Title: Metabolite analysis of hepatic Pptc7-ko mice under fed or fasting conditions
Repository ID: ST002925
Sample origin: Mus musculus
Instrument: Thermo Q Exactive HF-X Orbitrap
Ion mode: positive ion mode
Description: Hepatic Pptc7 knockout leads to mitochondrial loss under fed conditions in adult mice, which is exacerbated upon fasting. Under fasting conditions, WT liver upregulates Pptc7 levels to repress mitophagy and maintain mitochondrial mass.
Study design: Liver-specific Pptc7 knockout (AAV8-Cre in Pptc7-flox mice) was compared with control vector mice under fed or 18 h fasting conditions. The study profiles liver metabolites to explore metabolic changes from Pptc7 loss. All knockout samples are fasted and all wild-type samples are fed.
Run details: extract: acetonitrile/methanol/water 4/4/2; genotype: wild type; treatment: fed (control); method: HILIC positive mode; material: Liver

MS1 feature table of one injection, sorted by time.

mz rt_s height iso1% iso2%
139.0179 545 4.5e5 - -
241.0495 545 6.6e5 10 -
230.1248 545 6.3e5 - -
225.2073 545 5.8e5 - -
154.0838 545 4.5e5 - -
188.1757 545 4.3e5 - -
152.0706 545 3.9e5 - -
184.0454 545 3.0e5 - -
178.1438 546 7.4e5 7 -
104.0823 546 2.7e5 - -
100.0874 546 6.9e5 - -
202.0686 547 9.1e5 7 -
148.0968 547 3.1e5 - -
184.0029 547 2.9e5 - -
266.0933 547 2.7e5 - -
244.1114 548 9.5e5 12 -
245.1496 548 4.3e5 - -
439.4369 548 2.5e5 - -
144.0478 548 2.4e6 6 -
139.0979 548 5.9e5 - -
160.1808 549 3.6e5 - -
244.0791 550 5.0e5 - -
686.1372 550 4.3e5 103 -
278.0546 550 3.5e5 - -
178.1316 550 2.4e5 - -
145.1083 550 1.9e6 - -
219.0266 550 2.3e5 - -
262.1873 551 1.2e6 - -
211.0996 551 3.8e5 - -
118.1695 552 2.7e6 - -
140.1753 552 1.7e6 - -
118.0051 552 6.6e5 - -
166.0547 552 3.7e5 - -
382.1905 552 8.7e5 - -
218.1499 552 7.6e5 - -
320.1315 552 3.2e5 - -
222.0711 552 2.9e5 - -
239.1503 552 2.7e5 - -
117.4347 552 2.3e5 - -
263.0850 553 2.3e5 - -
74.0971 553 3.2e6 - -
119.0835 553 2.1e6 - -
251.1962 553 6.0e5 - -
217.1658 553 3.7e5 - -
358.0655 553 2.9e5 - -
159.1127 553 2.7e5 - -
273.1210 554 1.7e6 - -
258.1441 554 8.4e5 - -
200.0767 554 6.1e5 - -
241.1033 554 5.3e5 - -
333.1330 554 4.6e5 - -
195.5993 554 3.6e5 - -
282.0799 554 3.3e5 - -
157.5729 554 3.2e5 - -
396.1176 554 2.8e5 - -
301.0202 554 2.3e5 - -
216.0543 554 2.1e6 - -
141.0652 554 1.5e6 - -
118.4014 554 1.1e6 - -
117.7727 554 1.1e6 - -
140.4750 554 8.8e5 - -
139.6630 554 8.2e5 - -
298.0573 554 7.8e5 - -
182.0980 554 5.7e5 - -
162.0500 554 5.1e5 - -
796.5236 554 4.0e5 - -
311.0646 554 3.3e5 - -
74.0971 555 3.0e6 - -
132.1384 556 3.7e5 - -
277.1158 557 2.7e5 - -
104.0880 557 6.5e5 - -
265.0584 557 2.5e5 - -
171.5521 558 2.9e5 - -
142.0746 559 5.2e5 - -
339.0593 559 2.4e5 - -
279.0386 559 2.6e6 10 -
263.0611 559 1.4e6 13 -
320.0650 559 1.2e6 - -
176.0109 559 1.1e6 - -
258.1698 559 5.6e5 24 -
116.0472 559 5.0e5 - -
103.5677 559 4.4e5 - -
198.0971 559 4.3e5 - -
104.6510 559 3.5e5 - -
220.5572 559 3.0e5 - -
245.0823 559 2.6e5 - -
383.1158 560 1.0e6 20 -
219.0265 560 9.9e5 - -
103.8478 561 1.5e6 - -
104.3682 561 1.5e6 - -
229.1545 561 3.5e5 - -
85.0290 561 3.3e5 - -
151.0390 561 4.0e5 - -
244.0791 562 2.3e6 - -
105.0426 562 1.8e6 - -
240.1205 562 3.7e5 - -
104.1643 562 3.3e5 - -
104.0515 562 6.0e5 - -
104.1626 563 5.6e5 - -
234.0770 564 1.2e6 - -
136.0757 564 7.8e5 - -
165.0545 564 7.2e5 - -
104.0379 565 1.7e6 - -
123.0442 565 2.6e5 - -
103.5677 565 2.3e5 - -
685.4354 566 9.4e5 - -
277.0892 566 3.0e5 - -
138.0581 566 4.8e5 - -
437.1932 566 4.4e5 35 -
202.0685 567 1.0e6 7 -
180.0866 568 1.2e6 - -
170.0787 568 5.7e5 - -
227.0427 568 4.2e5 - -
206.0274 568 2.7e5 - -
260.1491 569 1.7e6 13 -
130.0500 569 1.5e6 - -
233.0508 569 6.1e5 - -
172.0603 569 5.2e5 - -
686.4389 569 5.0e5 24 -
171.0763 569 3.6e5 - -
179.1179 569 2.8e5 - -
84.0450 569 2.6e5 - -
379.9938 569 2.3e5 - -
166.0539 569 5.9e5 - -
84.0813 569 4.1e5 - -
131.1180 569 2.8e5 - -
162.0760 570 1.2e6 - -
104.0712 570 7.1e5 - -
148.0968 570 6.5e5 - -
338.9673 570 2.4e5 - -
304.0078 571 2.8e5 - -
207.0795 571 2.6e5 - -
74.0971 571 1.9e6 - -
319.1362 571 1.2e6 12 -
420.9705 572 2.5e5 - -
186.9953 573 1.9e6 - -
262.9814 573 1.6e6 6 -
225.2072 573 9.5e5 13 -
247.0038 573 5.6e5 13 -
344.9843 573 5.0e5 - -
201.1960 573 4.3e5 - -
223.0082 573 2.6e5 - -
220.2220 573 2.3e5 - -
146.0188 573 1.8e6 - -
268.9982 573 7.4e5 6 -
104.1762 574 6.0e5 - -
105.0427 577 2.2e6 - -
124.0871 577 7.3e5 - -
139.1230 577 2.5e5 - -
319.1361 577 1.1e6 15 -
288.2895 577 3.3e5 - -
128.9536 577 3.2e5 - -
176.0108 577 2.9e5 - -
144.1019 578 4.8e5 8 -
688.1561 578 4.0e5 30 -
240.0954 578 2.2e5 - -
90.0919 579 4.6e5 - -
118.1228 579 4.0e5 - -
276.1805 580 1.1e6 12 -
111.0919 580 2.8e5 - -
432.0870 581 1.3e6 16 10
107.9671 581 6.1e5 - -
454.0693 581 3.4e5 - -
664.4570 582 1.1e6 26 -
304.1026 582 7.0e5 - -
220.0692 582 3.8e5 - -
326.0844 582 3.1e5 - -
455.1263 582 7.0e5 15 -
95.0609 582 5.0e5 - -
163.0477 582 3.1e5 - -
497.1336 583 1.2e6 27 -
519.1159 583 5.8e5 26 -
164.1281 583 5.4e5 - -
138.0556 585 8.5e5 - -
378.1327 585 4.4e5 17 -
148.0344 585 3.8e5 - -
169.0582 585 2.9e5 - -
160.0342 586 1.7e6 6 -
157.0971 586 1.1e6 10 -
778.5162 586 1.0e6 45 -
147.0764 586 9.3e5 7 -
255.0650 586 6.7e5 - -
277.0470 586 3.6e5 - -
214.0384 586 3.5e5 - -
530.2747 586 2.4e5 - -
205.0253 588 2.0e6 - -
227.0070 588 3.9e5 - -
134.0811 588 3.6e5 - -
320.2065 588 2.6e5 17 -
297.1443 589 7.4e5 16 -
228.0864 589 6.8e5 10 -
181.0083 589 2.3e5 - -
721.5067 589 1.3e6 - -
132.0656 589 3.0e5 - -
305.1204 590 8.3e5 11 -
221.0033 590 4.4e5 - -
143.0815 590 1.2e6 5 -
155.0425 590 8.2e5 5 -
81.0453 591 6.5e5 - -
130.1591 591 3.8e5 - -
